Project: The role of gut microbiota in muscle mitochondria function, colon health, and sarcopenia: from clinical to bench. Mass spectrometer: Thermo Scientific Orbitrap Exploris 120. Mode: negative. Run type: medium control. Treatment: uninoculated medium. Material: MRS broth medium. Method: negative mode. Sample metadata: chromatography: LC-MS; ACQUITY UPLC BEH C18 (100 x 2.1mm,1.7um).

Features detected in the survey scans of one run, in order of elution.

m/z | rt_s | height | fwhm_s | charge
267.0 | 185 | 2.3e5 | 3 | -
271.1 | 186 | 9.9e5 | 3 | -
398.2 | 186 | 3.1e5 | 3 | -
317.1 | 186 | 2.2e5 | 4 | -
467.0 | 186 | 2.1e5 | 2 | -
269.2 | 186 | 1.2e5 | 19 | -
122.0 | 186 | 1.1e5 | 19 | -
228.1 | 186 | 7.0e5 | 5 | -
83.0 | 186 | 6.9e5 | 11 | -
335.9 | 186 | 2.4e5 | 3 | -
111.0 | 186 | 2.3e5 | 6 | -
281.2 | 186 | 2.1e5 | 4 | -
356.9 | 186 | 2.1e5 | 3 | -
103.0 | 186 | 1.1e5 | 10 | -
325.1 | 186 | 9.6e4 | 4 | -
746.9 | 187 | 1.7e6 | 3 | 1
842.8 | 187 | 1.6e6 | 3 | 1
603.9 | 187 | 1.3e6 | 3 | 1
701.9 | 187 | 1.1e6 | 3 | -
257.0 | 187 | 1.1e6 | 4 | -
408.9 | 187 | 1.0e6 | 4 | 1
686.8 | 187 | 9.9e5 | 3 | 1
844.8 | 187 | 8.5e5 | 3 | -
311.0 | 187 | 7.0e5 | 7 | 1
784.8 | 187 | 6.3e5 | 3 | -
799.9 | 187 | 5.9e5 | 2 | -
688.8 | 187 | 5.5e5 | 3 | -
140.0 | 187 | 5.2e5 | 3 | -
588.8 | 187 | 5.1e5 | 5 | -
940.8 | 187 | 5.0e5 | 3 | -
882.8 | 187 | 4.8e5 | 3 | 1
283.2 | 187 | 4.5e5 | 5 | 1
942.8 | 187 | 4.4e5 | 3 | -
605.9 | 187 | 4.2e5 | 3 | 1
508.9 | 187 | 4.2e5 | 4 | -
884.8 | 187 | 3.8e5 | 3 | -
980.7 | 187 | 3.6e5 | 3 | -
410.9 | 187 | 3.6e5 | 3 | -
786.8 | 187 | 3.2e5 | 4 | -
982.7 | 187 | 2.9e5 | 3 | -
1038.8 | 187 | 2.9e5 | 3 | -
590.8 | 187 | 2.5e5 | 3 | -
598.3 | 187 | 2.4e5 | 3 | -
846.8 | 187 | 2.2e5 | 3 | -
433.9 | 187 | 2.2e5 | 3 | -
534.9 | 187 | 1.5e5 | 4 | -
1080.7 | 187 | 1.5e5 | 3 | -
436.9 | 187 | 1.4e5 | 4 | -
839.8 | 187 | 1.3e5 | 3 | -
741.9 | 187 | 1.3e5 | 3 | -
1078.7 | 187 | 1.2e5 | 3 | -
630.9 | 187 | 1.0e5 | 5 | -
477.1 | 187 | 7.3e4 | 4 | -
184.1 | 188 | 2.2e5 | 5 | -
382.1 | 188 | 4.9e4 | 3 | -
335.0 | 188 | 9.3e4 | 4 | -
594.3 | 189 | 1.2e6 | 3 | 1
199.1 | 189 | 1.1e6 | 3 | 1
274.1 | 189 | 4.6e5 | 3 | -
238.1 | 189 | 4.5e5 | 10 | -
447.1 | 189 | 4.2e5 | 3 | -
336.1 | 189 | 3.5e5 | 3 | -
371.2 | 189 | 3.0e5 | 5 | -
287.1 | 189 | 2.2e5 | 2 | -
121.0 | 189 | 2.1e5 | 19 | -
488.1 | 189 | 2.1e5 | 3 | -
176.0 | 189 | 1.5e5 | 3 | -
273.1 | 189 | 7.9e4 | 8 | -
187.1 | 190 | 1.7e6 | 3 | -
230.1 | 190 | 1.7e6 | 3 | -
393.2 | 190 | 1.6e6 | 3 | 1
369.2 | 190 | 1.6e6 | 2 | -
487.3 | 190 | 1.5e6 | 3 | 1
160.1 | 190 | 1.4e6 | 3 | -
584.3 | 190 | 1.3e6 | 3 | 1
390.1 | 190 | 1.1e6 | 3 | 1
177.0 | 190 | 9.9e5 | 4 | -
365.2 | 190 | 9.0e5 | 3 | -
426.2 | 190 | 8.8e5 | 3 | -
275.1 | 190 | 7.0e5 | 3 | -
172.1 | 190 | 6.4e5 | 3 | -
457.2 | 190 | 6.3e5 | 3 | -
366.1 | 190 | 5.8e5 | 3 | -
421.2 | 190 | 5.8e5 | 2 | -
296.1 | 190 | 5.6e5 | 3 | 1
269.1 | 190 | 5.3e5 | 4 | -
313.1 | 190 | 5.0e5 | 5 | 1
610.3 | 190 | 4.7e5 | 2 | 1
610.8 | 190 | 3.9e5 | 2 | -
435.2 | 190 | 3.9e5 | 3 | -
284.2 | 190 | 3.6e5 | 4 | -
340.1 | 190 | 3.6e5 | 3 | -
443.2 | 190 | 3.4e5 | 3 | -
283.3 | 190 | 3.4e5 | 7 | -
251.1 | 190 | 3.3e5 | 4 | -
268.1 | 190 | 3.3e5 | 3 | -
416.2 | 190 | 3.0e5 | 5 | -
308.1 | 190 | 2.7e5 | 3 | -
359.1 | 190 | 2.6e5 | 3 | -
310.2 | 190 | 2.6e5 | 5 | 1
322.1 | 190 | 2.4e5 | 6 | -
452.3 | 190 | 2.3e5 | 3 | -
392.9 | 190 | 2.0e5 | 5 | -
223.0 | 190 | 1.9e5 | 3 | -
355.2 | 190 | 1.8e5 | 3 | -
354.2 | 190 | 1.8e5 | 3 | -
279.0 | 190 | 1.6e5 | 2 | -
633.3 | 190 | 1.6e5 | 3 | 1
558.3 | 190 | 1.6e5 | 5 | -
169.1 | 190 | 1.5e5 | 13 | -
374.2 | 190 | 1.5e5 | 3 | -
481.1 | 190 | 1.5e5 | 6 | -
405.2 | 190 | 1.4e5 | 3 | -
334.1 | 190 | 1.4e5 | 3 | -
166.1 | 190 | 1.4e5 | 5 | -
505.3 | 190 | 1.3e5 | 7 | -
338.2 | 190 | 1.3e5 | 4 | -
625.3 | 190 | 1.2e5 | 3 | -
183.1 | 190 | 1.2e5 | 6 | -
272.1 | 190 | 1.2e5 | 4 | -
373.2 | 190 | 1.2e5 | 4 | -
249.1 | 190 | 1.2e5 | 3 | -
490.9 | 190 | 1.1e5 | 6 | -
787.3 | 190 | 1.1e5 | 3 | -
240.1 | 190 | 1.0e5 | 5 | -
629.3 | 190 | 1.0e5 | 3 | -
456.2 | 190 | 1.0e5 | 5 | -
599.3 | 190 | 8.5e4 | 7 | -
321.0 | 190 | 8.0e4 | 9 | -
320.1 | 190 | 6.4e4 | 5 | -
280.1 | 190 | 6.1e4 | 3 | -
780.4 | 190 | 5.5e4 | 5 | -
105.0 | 190 | 1.6e6 | 3 | -
133.1 | 190 | 1.6e6 | 3 | 1
383.1 | 190 | 1.2e6 | 3 | -
341.2 | 190 | 9.6e5 | 5 | -
331.2 | 190 | 7.5e5 | 3 | 1
244.1 | 190 | 5.1e5 | 3 | -
770.4 | 190 | 4.0e5 | 4 | -
601.3 | 190 | 3.4e5 | 5 | 1
217.1 | 190 | 3.4e5 | 3 | -
152.0 | 190 | 3.0e5 | 2 | -
232.1 | 190 | 2.4e5 | 4 | -
100.0 | 190 | 2.2e5 | 7 | -
560.8 | 190 | 2.1e5 | 4 | -
300.1 | 190 | 2.1e5 | 6 | -
318.1 | 190 | 2.1e5 | 3 | -
170.1 | 190 | 1.5e5 | 4 | -
497.3 | 190 | 1.2e5 | 3 | -
248.1 | 190 | 9.9e4 | 7 | -
211.1 | 190 | 9.2e4 | 5 | -
108.0 | 190 | 6.3e4 | 13 | -
291.1 | 190 | 4.8e4 | 6 | -
343.2 | 191 | 1.7e6 | 3 | 1
196.1 | 191 | 1.6e6 | 3 | 1
301.2 | 191 | 1.3e6 | 5 | 1
672.3 | 191 | 1.3e6 | 5 | 1
256.1 | 191 | 1.1e6 | 5 | -
513.3 | 191 | 6.9e5 | 3 | 1
749.4 | 191 | 6.6e5 | 6 | 1
163.1 | 191 | 6.1e5 | 3 | -
315.2 | 191 | 4.7e5 | 5 | -
500.2 | 191 | 4.4e5 | 3 | -
375.2 | 191 | 4.2e5 | 4 | -
233.0 | 191 | 4.1e5 | 4 | -
286.1 | 191 | 3.7e5 | 3 | -
389.2 | 191 | 2.9e5 | 4 | -
812.4 | 191 | 2.4e5 | 4 | 1
415.2 | 191 | 2.1e5 | 3 | -
561.3 | 191 | 1.9e5 | 3 | -
356.1 | 191 | 1.3e5 | 3 | -
246.0 | 191 | 1.2e5 | 3 | -
385.2 | 191 | 1.1e5 | 7 | -
563.3 | 191 | 9.1e4 | 11 | -
588.3 | 191 | 7.2e4 | 5 | -
138.1 | 191 | 6.2e4 | 5 | -
1123.6 | 191 | 4.1e4 | 7 | -
182.1 | 192 | 1.6e6 | 3 | -
339.1 | 192 | 1.2e6 | 3 | -
462.2 | 192 | 1.1e6 | 3 | -
228.1 | 192 | 7.1e5 | 4 | -
420.2 | 192 | 5.6e5 | 5 | -
434.2 | 192 | 2.3e5 | 3 | -
288.1 | 192 | 1.9e5 | 3 | -
730.4 | 192 | 1.4e5 | 3 | -
569.3 | 192 | 9.4e4 | 6 | -
879.4 | 192 | 8.6e4 | 7 | 1
266.1 | 192 | 6.2e4 | 4 | -
541.3 | 192 | 5.1e4 | 7 | -
560.2 | 192 | 5.1e4 | 4 | -
703.4 | 192 | 4.2e4 | 6 | -
303.1 | 193 | 1.7e6 | 3 | -
596.3 | 193 | 7.3e5 | 3 | 1
726.4 | 193 | 7.0e5 | 3 | 1
193.1 | 193 | 6.0e5 | 3 | -
439.2 | 193 | 3.1e5 | 3 | 1
582.3 | 193 | 2.8e5 | 5 | 1
327.1 | 193 | 2.7e5 | 4 | -
377.1 | 193 | 2.7e5 | 4 | -
155.0 | 193 | 2.4e5 | 3 | -
477.2 | 193 | 2.3e5 | 3 | -
453.2 | 193 | 2.2e5 | 3 | -
118.1 | 193 | 1.8e5 | 5 | -
81.0 | 193 | 1.8e5 | 3 | -
483.2 | 193 | 1.7e5 | 7 | -
285.1 | 193 | 1.5e5 | 3 | -
632.3 | 193 | 1.4e5 | 3 | -
517.3 | 193 | 1.3e5 | 3 | -
401.1 | 193 | 1.2e5 | 4 | -
546.2 | 193 | 1.0e5 | 4 | -
361.2 | 193 | 9.1e4 | 7 | -
681.4 | 193 | 8.9e4 | 3 | -
123.1 | 193 | 8.3e4 | 12 | -
576.3 | 194 | 1.2e6 | 3 | 1
173.1 | 194 | 1.1e6 | 3 | -
502.2 | 194 | 8.4e5 | 3 | -
145.1 | 194 | 8.1e5 | 3 | -
235.1 | 194 | 8.0e5 | 4 | -
165.0 | 194 | 7.1e5 | 4 | -
503.2 | 194 | 5.7e5 | 3 | 1
479.2 | 194 | 3.2e5 | 2 | 1
651.3 | 194 | 2.9e5 | 3 | 1
204.1 | 194 | 1.9e5 | 3 | -
447.1 | 194 | 1.5e5 | 3 | -
495.2 | 194 | 1.5e5 | 3 | -
482.2 | 194 | 1.2e5 | 3 | -
461.1 | 194 | 1.1e5 | 6 | -
564.3 | 194 | 1.0e5 | 3 | -
539.2 | 194 | 1.0e5 | 7 | -
234.1 | 194 | 6.9e4 | 9 | -
451.2 | 194 | 5.1e4 | 5 | -
271.2 | 194 | 4.5e4 | 7 | -
275.1 | 194 | 1.4e6 | 3 | -
519.2 | 194 | 4.7e5 | 3 | -
111.0 | 194 | 2.3e5 | 13 | -
227.1 | 194 | 2.1e5 | 3 | -
381.1 | 194 | 2.1e5 | 3 | -
330.1 | 194 | 1.3e5 | 4 | -
260.1 | 195 | 1.7e6 | 3 | 1
561.8 | 195 | 4.0e4 | 7 | -
209.1 | 196 | 6.9e5 | 4 | -
756.4 | 196 | 6.7e5 | 3 | 1
442.2 | 196 | 6.0e5 | 6 | -
395.2 | 196 | 5.8e5 | 3 | -
403.2 | 196 | 5.2e5 | 6 | -
372.2 | 196 | 4.9e5 | 7 | -
270.1 | 196 | 4.2e5 | 6 | -
655.3 | 196 | 4.1e5 | 3 | 1
486.2 | 196 | 3.8e5 | 3 | -
218.1 | 196 | 3.4e5 | 7 | -
347.1 | 196 | 2.8e5 | 2 | -
724.4 | 196 | 2.6e5 | 3 | 1
508.2 | 196 | 2.4e5 | 2 | -
509.3 | 196 | 2.3e5 | 5 | -
402.2 | 196 | 2.1e5 | 5 | -
609.2 | 196 | 2.0e5 | 3 | -
861.4 | 196 | 1.8e5 | 3 | 1
431.2 | 196 | 1.7e5 | 6 | -
476.2 | 196 | 1.7e5 | 3 | -
827.4 | 196 | 1.4e5 | 3 | -
713.4 | 196 | 1.0e5 | 9 | -
824.4 | 196 | 9.4e4 | 4 | -
740.4 | 196 | 9.1e4 | 2 | -
622.3 | 196 | 7.8e4 | 3 | -
553.3 | 196 | 6.5e4 | 8 | -
542.3 | 196 | 5.8e4 | 8 | -
595.3 | 196 | 5.7e4 | 7 | -
659.3 | 196 | 4.3e4 | 3 | -
620.3 | 196 | 4.3e4 | 5 | -
246.1 | 196 | 1.0e6 | 3 | -
590.3 | 196 | 7.4e5 | 4 | 1
274.1 | 196 | 3.2e5 | 8 | -
264.1 | 196 | 2.3e5 | 5 | -
606.3 | 196 | 2.2e5 | 5 | -
473.2 | 196 | 2.0e5 | 5 | -
324.2 | 196 | 1.7e5 | 5 | -
424.2 | 196 | 1.3e5 | 4 | -
175.1 | 197 | 1.3e6 | 5 | -
127.1 | 197 | 4.2e5 | 3 | -
468.2 | 197 | 2.5e5 | 4 | -
109.0 | 197 | 1.0e5 | 16 | -
110.0 | 197 | 8.4e4 | 17 | -
245.1 | 198 | 1.1e6 | 3 | -
420.2 | 198 | 7.7e5 | 3 | -
491.2 | 198 | 3.3e5 | 6 | -
459.2 | 198 | 2.5e5 | 4 | 1
223.0 | 198 | 1.4e5 | 3 | -
414.2 | 198 | 1.2e5 | 3 | -
391.2 | 198 | 6.8e5 | 3 | -
429.2 | 198 | 6.7e5 | 3 | -
580.3 | 198 | 6.5e5 | 3 | 1
574.3 | 198 | 6.4e5 | 3 | 1
225.1 | 198 | 6.3e5 | 3 | 1
241.1 | 198 | 5.2e5 | 3 | -
448.2 | 198 | 4.6e5 | 3 | 1
296.0 | 198 | 4.1e5 | 3 | 1
283.3 | 198 | 3.9e5 | 7 | 1
395.2 | 198 | 3.7e5 | 3 | 1
529.3 | 198 | 3.3e5 | 4 | 1
398.2 | 198 | 3.2e5 | 5 | -
516.2 | 198 | 2.7e5 | 3 | -
320.1 | 198 | 2.4e5 | 3 | -
415.2 | 198 | 2.0e5 | 3 | -
834.4 | 198 | 2.0e5 | 3 | 1
192.0 | 198 | 1.8e5 | 3 | -
438.2 | 198 | 1.8e5 | 4 | -
693.3 | 198 | 1.3e5 | 5 | -
426.2 | 198 | 1.3e5 | 3 | -
736.4 | 198 | 1.1e5 | 4 | -
494.2 | 198 | 7.8e4 | 3 | -
684.4 | 198 | 7.2e4 | 3 | -
708.4 | 198 | 6.4e4 | 3 | -
250.1 | 198 | 4.6e4 | 6 | -
229.1 | 199 | 1.6e6 | 3 | -
188.1 | 199 | 1.5e6 | 6 | -
469.2 | 199 | 1.4e6 | 3 | 1
443.2 | 199 | 1.0e6 | 3 | -
540.2 | 199 | 8.2e5 | 3 | 1
327.2 | 199 | 8.0e5 | 3 | 1
317.1 | 199 | 6.5e5 | 3 | -
251.1 | 199 | 5.9e5 | 5 | -
677.3 | 199 | 5.4e5 | 3 | 1
454.2 | 199 | 4.9e5 | 3 | -
397.1 | 199 | 4.7e5 | 3 | -
450.2 | 199 | 4.4e5 | 8 | -
526.3 | 199 | 4.4e5 | 6 | -
340.1 | 199 | 4.3e5 | 3 | -
671.3 | 199 | 4.2e5 | 3 | -
343.2 | 199 | 3.9e5 | 3 | -
523.2 | 199 | 3.4e5 | 3 | -
247.0 | 199 | 2.8e5 | 3 | -
571.3 | 199 | 2.8e5 | 3 | -
208.1 | 199 | 2.8e5 | 3 | -
305.0 | 199 | 1.9e5 | 3 | -
182.1 | 199 | 1.8e5 | 3 | -
440.2 | 199 | 1.7e5 | 3 | -
667.3 | 199 | 1.7e5 | 4 | -
814.4 | 199 | 1.7e5 | 3 | -
573.3 | 199 | 1.6e5 | 4 | -
535.2 | 199 | 1.6e5 | 3 | -
691.3 | 199 | 1.5e5 | 3 | -
549.2 | 199 | 1.3e5 | 2 | -
506.2 | 199 | 1.3e5 | 3 | -
543.3 | 199 | 1.2e5 | 3 | -
433.2 | 199 | 1.2e5 | 6 | -
520.3 | 199 | 9.8e4 | 5 | -
691.9 | 199 | 9.7e4 | 3 | -
646.3 | 199 | 8.3e4 | 5 | -
615.3 | 199 | 6.6e4 | 4 | -
376.1 | 199 | 6.4e4 | 3 | -
614.3 | 199 | 6.4e4 | 3 | -
183.1 | 199 | 6.0e4 | 5 | -
280.1 | 199 | 5.8e4 | 6 | -
268.1 | 199 | 5.6e4 | 4 | -
650.3 | 199 | 5.4e4 | 5 | -
216.1 | 200 | 1.2e6 | 3 | -
358.2 | 200 | 1.1e6 | 6 | -
357.2 | 200 | 1.0e6 | 4 | -
307.1 | 200 | 8.6e5 | 3 | -
337.1 | 200 | 4.7e5 | 5 | -
299.1 | 200 | 2.0e5 | 3 | -
642.3 | 200 | 9.1e4 | 3 | -
323.1 | 200 | 4.6e5 | 3 | -
430.2 | 201 | 5.7e5 | 3 | -
377.2 | 201 | 2.2e5 | 5 | -
636.3 | 201 | 2.1e5 | 4 | 1
276.1 | 201 | 2.0e5 | 4 | -
484.2 | 201 | 1.9e5 | 3 | -
154.1 | 201 | 4.7e4 | 5 | -
365.2 | 202 | 1.8e6 | 2 | 1
230.1 | 202 | 1.7e6 | 3 | 1
272.1 | 202 | 1.4e6 | 3 | 1
344.2 | 202 | 1.4e6 | 3 | -
329.1 | 202 | 1.4e6 | 3 | 1
286.2 | 202 | 1.3e6 | 3 | -
287.1 | 202 | 1.1e6 | 3 | -
301.1 | 202 | 9.7e5 | 2 | -
709.4 | 202 | 7.7e5 | 3 | 1
709.9 | 202 | 7.0e5 | 3 | -
289.1 | 202 | 6.9e5 | 3 | -
255.2 | 202 | 6.8e5 | 16 | -
191.0 | 202 | 6.5e5 | 5 | -
315.1 | 202 | 5.8e5 | 3 | 1
586.3 | 202 | 5.5e5 | 3 | 1
503.2 | 202 | 3.7e5 | 3 | -
762.3 | 202 | 3.5e5 | 3 | 1
477.2 | 202 | 3.2e5 | 3 | 1
1023.6 | 202 | 3.2e5 | 3 | 1
737.4 | 202 | 2.9e5 | 3 | -
401.2 | 202 | 2.6e5 | 4 | -
480.2 | 202 | 2.6e5 | 3 | -
259.1 | 202 | 2.5e5 | 3 | -
466.2 | 202 | 2.5e5 | 3 | -
399.1 | 202 | 2.4e5 | 5 | -
353.1 | 202 | 2.3e5 | 5 | -
341.1 | 202 | 2.2e5 | 3 | -
502.3 | 202 | 2.0e5 | 2 | -
534.3 | 202 | 2.0e5 | 2 | -
271.1 | 202 | 1.9e5 | 5 | -
560.3 | 202 | 1.8e5 | 3 | -
